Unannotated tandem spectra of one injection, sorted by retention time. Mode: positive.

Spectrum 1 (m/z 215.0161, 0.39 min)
81.0193/3 111.0413/2 117.9231/2 124.0189/2 128.0732/2 132.1044/4 134.9922/2 152.0746/2 153.0509/2 170.0762/5 171.0649/2 172.0968/2 173.0772/2 179.0523/3 185.0583/2 187.0031/2 193.0531/2 201.0960/3 202.0291/2 205.0708/2 213.0569/2 215.0170/100

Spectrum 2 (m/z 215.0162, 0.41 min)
84.0807/3 116.0354/3 116.0725/5 123.0778/6 124.0363/3 127.0542/4 146.0358/3 153.0556/3 159.0646/6 161.0353/3 167.9996/4 170.0407/4 171.0448/3 172.0481/3 173.0835/5 177.0357/3 187.0993/3 188.0774/3 196.1706/4 201.9947/3 202.0833/3 215.0170/100

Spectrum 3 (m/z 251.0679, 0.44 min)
85.0285/4 103.0057/3 104.9997/5 105.0350/7 122.0272/4 134.0419/3 136.0634/14 138.0576/5 140.9859/5 168.0622/4 169.9683/3 173.1437/5 181.9882/4 195.0732/4 204.0843/8 206.0554/3 219.0616/3 223.1464/3 225.0538/3 233.0835/5 234.0513/4 251.0675/100

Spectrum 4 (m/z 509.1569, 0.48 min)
136.0612/15 245.1164/7 251.0664/46 252.0720/10 259.0981/4 265.0863/6 267.0961/5 268.1060/13 281.0793/100 282.0822/21 289.0868/7 299.0899/21

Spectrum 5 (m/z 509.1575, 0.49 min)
136.0608/24 205.1002/5 251.0671/37 252.0720/6 261.1005/4 265.0819/6 268.1032/14 269.0780/7 281.0792/100 282.0806/16 299.0918/10

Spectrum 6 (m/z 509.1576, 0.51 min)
120.0824/4 136.0617/21 188.0698/5 229.0850/5 251.0675/43 252.0706/8 260.1053/8 265.0828/11 267.1025/7 268.1072/13 269.0779/17 281.0779/100 282.0822/22 299.0909/30

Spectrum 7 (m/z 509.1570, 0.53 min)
136.0615/26 177.0576/6 229.0878/6 251.0675/48 252.0727/8 260.0986/4 265.0840/5 268.1016/23 269.0779/8 269.1053/6 281.0790/100 282.0811/17 289.0920/5 299.0895/17

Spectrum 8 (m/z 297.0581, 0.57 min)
84.0795/15 85.0827/9 89.0597/10 105.0100/13 105.0336/100 116.0755/10 125.1295/9 127.0330/10 147.0771/9 175.0417/49 177.0519/9 183.0737/9 215.0716/8 230.0890/9 231.1046/11 255.0726/9 270.0588/11 273.0886/12 274.0856/8 274.1073/10 282.0894/20 283.0914/13

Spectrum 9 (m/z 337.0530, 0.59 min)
97.0301/6 110.9658/6 121.1047/7 135.1113/8 147.0433/11 160.0737/9 183.9725/6 187.0448/8 190.9973/6 203.1778/16 221.1934/6 229.0543/10 230.0943/10 233.0831/6 251.0769/7 256.0955/7 259.0927/9 277.0764/6 289.1924/7 315.0542/7 315.1052/12 337.0552/100

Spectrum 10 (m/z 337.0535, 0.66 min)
86.0963/5 107.0861/8 135.1166/9 136.0606/5 146.0256/6 150.0591/6 165.0615/5 170.0212/5 176.0686/10 200.0743/5 209.0157/7 229.0852/10 234.0532/8 259.0959/10 259.9883/6 267.0510/9 292.1647/6 293.9176/6 297.0552/7 305.0572/5 319.0511/7 337.0508/100

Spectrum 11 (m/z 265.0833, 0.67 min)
85.0297/15 85.0657/16 87.0361/15 97.0279/28 105.0347/16 114.9716/16 116.0733/16 120.0821/14 121.0611/18 131.0451/14 134.0607/21 136.0638/42 136.9903/14 141.0194/26 147.0466/17 159.0896/21 166.0862/17 174.9924/16 177.0547/30 200.0535/16 246.1225/14 265.0830/100

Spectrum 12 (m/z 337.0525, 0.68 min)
95.0857/11 105.0321/12 107.0831/6 112.0495/7 121.0281/9 129.0227/8 141.0929/9 147.0444/6 148.0983/7 149.1478/7 177.0577/7 203.1864/10 229.0527/7 229.0881/7 259.0944/10 260.0989/8 269.0774/8 297.0929/7 308.0259/7 317.0491/9 320.1212/7 337.0519/100

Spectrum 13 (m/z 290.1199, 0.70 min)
141.0125/12 142.0839/6 144.0801/14 147.0438/6 172.0757/10 175.0032/7 200.0847/100 201.0867/11 202.0880/17 218.0839/10 229.0861/51 230.1177/52 232.0961/11 244.0823/9 246.1301/7 251.0683/76 257.0650/8 266.0632/8 269.0755/14 275.0777/20 276.0832/7 285.0126/6

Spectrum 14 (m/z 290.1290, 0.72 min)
141.0103/14 142.0852/8 185.0571/13 200.0843/100 201.0853/9 202.0879/34 203.0869/23 209.0276/7 214.0659/9 229.0874/64 230.0877/18 230.1171/49 240.0872/7 244.1295/15 251.0676/78 259.0941/8 260.1284/7 266.0679/22 267.0068/8 269.0813/24 272.1331/20 275.0795/27

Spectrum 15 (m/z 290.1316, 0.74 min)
141.0090/32 147.0456/6 172.0741/14 173.1366/8 186.0999/7 200.0844/74 202.0843/28 216.0975/9 229.0879/65 230.0902/10 230.1170/35 231.1245/11 243.0392/9 244.0827/7 251.0681/100 252.0686/9 260.0724/7 266.0695/26 269.0789/26 272.1297/18 274.0889/7 275.0740/16

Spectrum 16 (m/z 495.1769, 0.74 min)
120.0807/12 166.0874/29 188.0758/5 229.0872/6 251.0695/42 265.0828/100 266.0893/8 267.0399/12 267.0994/51 268.1071/11 269.0810/5 285.1114/10 327.1563/14 328.1599/7 493.1323/15

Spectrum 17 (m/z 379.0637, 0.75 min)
131.0477/10 134.0640/11 135.0053/7 137.0235/8 147.0439/23 148.0445/7 160.0767/10 166.0861/12 169.0279/9 215.0390/11 218.0776/9 229.0848/25 233.0276/40 241.0886/8 245.0381/7 257.0842/18 258.0723/7 260.0986/7 271.0987/9 313.1435/65 326.1522/11 379.0610/100

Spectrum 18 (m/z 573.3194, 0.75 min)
81.0317/42 125.0567/31 163.1490/11 188.0681/10 203.1776/9 229.0869/10 239.0740/8 243.1737/50 244.1769/13 249.1178/7 251.0642/7 259.0945/6 261.0433/6 327.1597/65 328.1552/8 345.2407/100 346.2455/37 347.2366/6 349.1411/97 350.1376/8 351.0724/6 545.0792/6

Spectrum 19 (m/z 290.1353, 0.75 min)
141.0120/11 146.0759/10 172.0784/19 173.0751/11 173.1287/13 188.0905/9 190.0845/9 200.0827/46 202.0461/8 202.0854/32 213.0535/18 229.0842/51 230.0836/9 230.1165/50 251.0678/84 252.0705/10 268.0684/8 269.0767/13 272.1279/20 275.0789/26 288.0863/12 290.1375/100

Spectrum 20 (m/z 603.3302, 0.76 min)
81.0306/27 125.0541/28 147.0473/10 168.1408/7 183.1023/9 243.1705/41 244.1740/14 245.1183/8 271.0973/8 280.1334/9 281.0791/15 282.0779/13 313.0590/8 319.1068/9 327.1564/30 344.9825/8 345.2397/100 346.2455/37 349.1379/78 361.2321/9 375.0695/7 379.0633/10

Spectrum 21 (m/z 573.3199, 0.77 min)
81.0304/21 84.0449/5 121.0319/8 125.0561/31 175.0357/5 188.0700/10 205.0920/12 214.0601/6 229.0882/12 243.1704/23 244.1746/8 247.1276/4 251.0694/12 261.0367/5 271.0924/8 297.1075/5 327.1580/62 328.1609/13 345.2431/91 346.2469/22 349.1409/100 350.1400/11

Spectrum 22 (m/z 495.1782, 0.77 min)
120.0808/16 150.0895/6 166.0874/22 188.0718/6 205.0961/6 239.0693/5 246.0657/6 251.0667/64 252.0757/8 259.0956/6 265.0486/7 265.0847/100 266.0859/17 267.0460/6 267.1016/74 268.1050/9 269.0817/5 285.1107/5 308.1257/5 327.1619/22 328.1614/7 493.1384/18

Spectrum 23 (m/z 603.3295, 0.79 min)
81.0315/12 125.0560/7 143.0675/6 147.0431/7 166.0875/9 183.0996/12 239.0713/9 243.1713/35 253.0874/8 255.1077/6 259.0983/23 271.0946/8 281.0782/13 297.1103/9 327.1624/46 328.1609/11 345.2406/70 346.2277/11 349.1403/100 350.1470/11 379.0639/8 380.0621/7

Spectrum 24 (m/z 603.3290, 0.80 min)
81.0311/20 125.0573/27 147.0456/11 147.1154/5 203.1868/5 205.0987/7 229.0866/6 233.0270/10 239.0670/9 243.1716/34 245.1178/9 259.0966/20 281.0743/10 327.1599/56 328.1620/17 329.1663/6 345.2405/93 346.2401/23 347.2536/8 349.1424/100 350.1422/8 379.0575/13

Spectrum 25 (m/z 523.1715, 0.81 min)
120.0816/16 132.0810/10 136.0627/11 146.0604/16 147.0428/8 166.0849/15 184.0759/10 188.0708/44 205.0976/30 245.1185/37 257.0321/11 259.0964/57 260.1021/12 264.1216/10 265.0826/100 266.0882/23 267.1071/24 277.0995/10 281.0790/100 299.0846/12 411.1339/19 453.0476/10

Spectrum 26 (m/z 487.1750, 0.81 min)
120.0797/5 166.0877/9 189.0544/5 217.0490/6 229.0482/6 229.0857/31 243.1003/18 245.1163/10 259.0964/100 260.1002/17

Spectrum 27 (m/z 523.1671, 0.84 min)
147.0488/13 188.0689/59 189.0720/33 205.0963/44 206.1016/11 207.0755/10 229.0459/19 229.0873/18 237.9357/9 245.1154/39 259.0974/60 265.0835/100 266.0839/15 267.1023/87 281.0815/69 282.0826/11 285.1118/13 297.0450/13 299.0941/23 345.2376/17 394.6536/9 521.1461/13

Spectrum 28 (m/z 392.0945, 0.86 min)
85.0292/78 87.0441/47 148.0809/49 149.1460/42 160.1204/51 166.0877/56 174.0744/43 197.0104/55 216.0443/50 228.0624/41 229.0853/100 232.0462/52 240.0533/40 257.0403/51 285.0723/43 305.0257/44 308.1466/64 309.1807/43 317.6664/45 349.1535/83 372.1046/45 379.0867/42

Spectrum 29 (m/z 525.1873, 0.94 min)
110.0714/11 129.0601/9 145.0826/8 146.0587/8 147.0413/10 159.0930/16 175.1196/10 188.0699/79 189.0680/8 205.0979/63 246.1213/11 265.0838/96 266.0625/12 266.0956/15 267.0998/64 281.0789/100 282.0836/21 297.0642/20 299.0925/24 335.0401/12 337.0495/17 523.1463/43

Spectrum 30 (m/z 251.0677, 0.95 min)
105.0353/2 107.0494/1 111.0821/2 118.0650/1 119.0843/1 124.9851/1 128.0595/2 139.1078/1 145.1141/2 148.0485/2 158.0909/1 162.1047/2 179.0654/2 187.0276/2 188.1080/2 193.0719/1 197.0264/2 208.2365/2 230.0740/2 234.0465/2 245.0655/2 251.0698/100

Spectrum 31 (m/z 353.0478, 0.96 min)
116.0024/8 119.0480/11 124.0375/9 124.9882/9 141.0162/8 143.0110/9 144.1047/14 147.0435/100 160.0734/9 187.0748/9 193.0469/15 221.0739/9 229.1011/9 233.0270/26 259.1107/11 265.0703/12 273.0370/10 295.0070/13 335.1248/14 349.0555/19 351.0667/34 353.0477/71

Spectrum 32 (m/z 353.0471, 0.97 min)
81.0731/16 105.0348/24 105.0722/14 109.0664/19 116.9375/12 121.0287/23 134.0287/14 144.1016/21 147.0437/64 147.0757/22 159.0464/14 189.0941/12 190.0852/44 190.1067/19 215.0200/23 233.0310/36 251.0603/12 321.1101/13 323.0923/14 333.0598/18 351.0730/100 353.0502/94

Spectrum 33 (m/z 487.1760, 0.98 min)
189.0552/6 229.0501/12 229.0862/31 243.1015/14 259.0967/100 260.0987/17

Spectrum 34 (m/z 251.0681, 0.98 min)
85.0868/1 97.0275/1 97.0722/1 98.0593/2 98.9752/2 102.0305/2 105.0314/3 111.0432/3 121.0850/1 137.0352/1 147.0656/2 166.0814/1 172.9841/1 187.0291/3 187.1040/1 190.1113/1 195.0746/2 203.0175/1 204.1136/1 220.0499/2 232.1158/1 251.0682/100

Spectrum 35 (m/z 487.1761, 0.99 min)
188.0685/4 189.0532/5 217.0498/4 229.0506/11 229.0855/34 230.0530/4 230.0920/6 243.1021/18 244.1053/6 259.0962/100 260.1010/17

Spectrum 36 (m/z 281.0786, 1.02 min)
88.0061/3 99.0418/4 120.0783/7 124.0385/3 129.1042/3 135.1082/3 139.0774/3 145.1002/5 174.0576/3 177.1156/3 182.0362/4 188.0677/3 201.0120/3 208.0609/3 244.0136/3 245.0803/3 247.1264/3 249.0884/3 259.0752/3 265.1584/3 279.1372/3 281.0783/100

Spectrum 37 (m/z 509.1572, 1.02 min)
251.0681/66 252.0684/5 259.0948/4 261.1063/4 265.0830/8 269.0765/14 281.0785/100 282.0790/17 299.0882/20

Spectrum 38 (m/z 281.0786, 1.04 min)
95.0848/4 105.0292/7 109.1005/4 119.0426/4 120.0814/6 132.0845/4 136.0741/8 148.0757/5 150.0721/8 166.0507/4 169.0630/4 185.9324/5 189.0903/5 203.0621/4 218.0820/5 246.0753/7 248.9191/5 258.0805/6 259.0467/4 263.0905/4 275.0694/4 281.0769/100

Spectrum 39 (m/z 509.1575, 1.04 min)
167.0713/4 185.0412/6 251.0678/45 252.0726/9 265.0831/9 269.0808/9 281.0793/100 282.0801/13 299.0869/22

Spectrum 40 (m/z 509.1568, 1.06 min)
147.0478/4 205.0958/5 229.0839/4 251.0666/61 252.0681/16 265.0876/9 269.0789/14 281.0793/100 282.0803/12 299.0885/24 300.0919/5 345.2422/5

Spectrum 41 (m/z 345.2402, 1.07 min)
81.0302/79 86.0941/14 91.0566/10 105.0349/17 116.0677/11 121.0279/31 125.0584/85 143.0663/10 144.1021/9 203.1756/9 213.0222/12 214.1451/8 229.0866/19 243.1713/100 247.7346/8 261.1773/9 266.0840/13 305.9804/12 311.0732/14 327.1575/34 328.1656/9 345.2442/53

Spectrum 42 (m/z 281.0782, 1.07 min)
105.0328/3 116.0389/3 120.0798/3 121.0267/6 136.0742/10 147.0442/4 147.1090/5 150.0741/4 152.9920/4 159.0013/3 184.9922/3 189.0047/3 214.0459/3 220.0665/3 221.0887/3 229.0883/5 235.0972/4 235.1409/3 247.0512/3 247.0833/3 265.0564/3 281.0782/100

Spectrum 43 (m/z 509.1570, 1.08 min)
251.0681/47 252.0737/8 265.0825/4 269.0814/12 281.0775/100 282.0823/11 299.0882/14

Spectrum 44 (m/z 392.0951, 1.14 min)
85.0272/23 142.0479/15 146.0255/14 147.0438/30 156.0366/16 171.0640/18 190.0574/17 190.0846/23 205.0540/17 205.0979/18 215.1310/15 227.0726/15 229.0832/25 232.0975/32 234.1120/100 259.1210/17 308.1495/55 309.1697/19 349.1397/39 350.1462/17 390.1547/14 392.0981/85

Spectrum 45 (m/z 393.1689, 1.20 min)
85.0287/20 128.1044/4 143.0332/5 144.0480/4 146.1161/6 148.0418/4 171.0654/22 175.0619/17 188.0683/4 189.0781/8 190.0865/15 232.0967/6 234.0768/18 234.1125/76 235.1158/6 259.0956/4 264.1242/4 290.1597/5 308.1707/29 309.1714/6 391.1222/6 393.1700/100

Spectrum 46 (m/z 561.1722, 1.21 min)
118.0635/5 146.0598/26 147.0615/8 159.0902/5 188.0709/100 189.0753/16 205.0976/84 206.1029/11

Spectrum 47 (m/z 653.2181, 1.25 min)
118.0640/4 144.0790/5 146.0600/20 159.0902/6 188.0704/98 189.0725/15 205.0976/100 206.1014/17 337.0501/8

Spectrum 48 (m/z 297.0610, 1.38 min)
86.0960/14 105.0334/100 106.0366/7 119.0496/5 120.0781/6 136.0741/14 150.0958/4 163.0367/5 166.0856/7 187.0334/4 295.1647/5 297.0654/6

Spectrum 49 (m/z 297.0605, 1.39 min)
86.0997/6 95.0474/6 105.0327/100 106.0378/9 116.0703/4 120.0795/25 121.0863/5 123.0433/6 128.0605/5 134.0437/4 136.0743/16 163.0407/22 166.0862/10 167.0902/7 175.0376/9 205.0519/5 219.0656/5 221.0764/5 237.0304/5 278.1075/6 279.0878/6 295.1689/9

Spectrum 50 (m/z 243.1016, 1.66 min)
86.0953/24 128.0601/5 131.0495/35 133.0634/6 159.0434/14 171.0444/5 175.0404/10 177.0512/5 187.0366/15 187.0754/5 189.0553/70 190.0563/10 197.0593/6 201.0560/22 202.0568/6 203.0699/7 212.0822/5 213.0550/7 215.0686/7 228.0787/5 229.0854/9 243.1019/100

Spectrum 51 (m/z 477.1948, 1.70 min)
127.0331/12 146.0601/5 175.0396/6 184.0897/4 199.0739/12 227.0683/20 229.0841/25 230.0951/7 249.1156/4 251.0688/55 252.0738/10 259.1026/7 268.0878/4 269.0822/10 353.0937/17 354.1021/8 430.1802/31 431.1852/16 432.1798/7 474.1675/7 475.1691/9 477.1950/100

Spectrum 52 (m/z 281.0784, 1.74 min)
105.0341/16 105.0705/14 115.0374/9 117.0738/10 120.0455/18 120.0803/21 121.0629/29 129.0993/9 134.0453/17 140.0762/9 151.0387/13 157.1101/9 163.0350/12 175.1388/9 186.1056/12 219.0189/15 229.0891/12 249.0791/11 264.0882/15 264.1208/10 279.0667/11 281.0775/100

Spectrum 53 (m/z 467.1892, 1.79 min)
121.0649/5 151.0400/9 176.0702/52 190.0860/11 218.0820/8 218.1170/6 271.0439/4 288.1220/3 289.0534/46 290.0520/5 380.1369/3 422.1850/3 424.2993/5 464.1894/5 465.2262/73 467.1891/100

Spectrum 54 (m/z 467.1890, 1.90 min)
127.0334/10 133.0509/12 135.1160/30 145.0477/7 153.1268/97 154.1313/12 176.0714/10 200.0685/7 201.1673/6 203.1821/9 218.0797/23 229.0856/9 245.0648/8 249.1001/11 289.0516/30 306.1315/8 369.0899/15 380.1330/11 403.1383/11 465.1294/12 465.1745/6 467.1871/100

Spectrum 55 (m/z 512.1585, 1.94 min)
175.0371/10 187.0397/7 229.0858/100 230.0901/18 251.0680/13 259.0973/12 281.0791/19 282.0867/4 299.0889/6 391.1393/9

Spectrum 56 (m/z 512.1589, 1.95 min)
175.0385/12 187.0388/5 229.0860/100 230.0891/17 281.0797/6 391.1387/9

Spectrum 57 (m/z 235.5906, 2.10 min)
127.0323/33 147.0435/6 175.0386/25 185.0978/7 186.1059/31 187.0389/8 203.0705/100 204.0737/12 230.0959/52 231.0994/6

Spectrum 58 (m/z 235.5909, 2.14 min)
126.0242/9 127.0322/46 155.0852/10 170.0742/6 175.0386/20 181.0666/4 183.0790/10 185.0986/38 186.1059/38 187.0378/11 187.1051/6 203.0705/100 204.0731/16 210.0683/4 211.0748/25 212.0801/4 227.0695/11 229.0884/11 230.0956/57 231.0966/4

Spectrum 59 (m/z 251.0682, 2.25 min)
84.0839/9 85.0241/8 105.0227/8 105.0724/9 107.0840/9 116.0452/8 121.0824/7 127.0335/10 133.0324/8 135.0797/7 144.9511/7 167.0900/8 176.0712/11 183.0548/7 195.0617/8 205.1236/8 207.0580/9 212.0769/10 227.0204/9 234.1487/9 242.1362/10 251.0685/100

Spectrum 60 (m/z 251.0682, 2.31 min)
91.0575/12 97.0674/14 128.0619/11 131.0871/13 133.1097/11 145.1005/13 155.1137/12 157.1148/13 169.0105/13 173.0589/13 173.1325/15 175.0698/14 175.1168/11 177.1284/16 189.0549/11 193.0621/12 193.1466/15 199.0908/14 204.1059/17 210.0567/11 217.1569/11 251.0704/100

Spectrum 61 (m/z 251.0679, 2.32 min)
94.9789/7 105.8797/8 133.0307/8 133.0524/8 144.0884/7 145.0297/11 147.0405/11 148.0747/7 153.0547/7 159.1117/8 166.0618/10 177.0524/9 187.1036/7 187.1494/8 191.1091/9 193.0793/11 201.0524/7 232.0721/9 232.1420/8 235.1680/14 243.1277/7 251.0667/100

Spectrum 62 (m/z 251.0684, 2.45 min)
79.0527/15 83.0489/12 97.0268/24 98.9742/11 109.0643/12 119.0867/12 121.9911/11 142.9823/12 148.1190/12 153.0583/14 158.9946/33 162.0998/12 177.0540/21 177.0883/14 184.1307/17 193.0918/17 195.0657/19 199.1428/11 207.0681/12 213.0816/12 233.0941/12 251.0664/100

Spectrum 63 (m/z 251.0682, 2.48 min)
83.0488/9 107.0485/10 107.0899/13 109.0243/11 109.1024/13 128.0129/9 129.0625/10 131.0943/10 136.1124/13 137.0506/11 139.0940/11 140.0661/12 145.1022/9 165.0750/9 187.1040/12 191.1759/9 198.0697/9 232.1193/12 233.1134/14 235.1666/12 244.0315/11 251.0678/100

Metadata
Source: Citrus sinensis
Acquired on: maXis 4G
Preparation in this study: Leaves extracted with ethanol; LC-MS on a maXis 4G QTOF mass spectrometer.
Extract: ethanol
Method: maXis 4G LC-MS
Material: leaf
Data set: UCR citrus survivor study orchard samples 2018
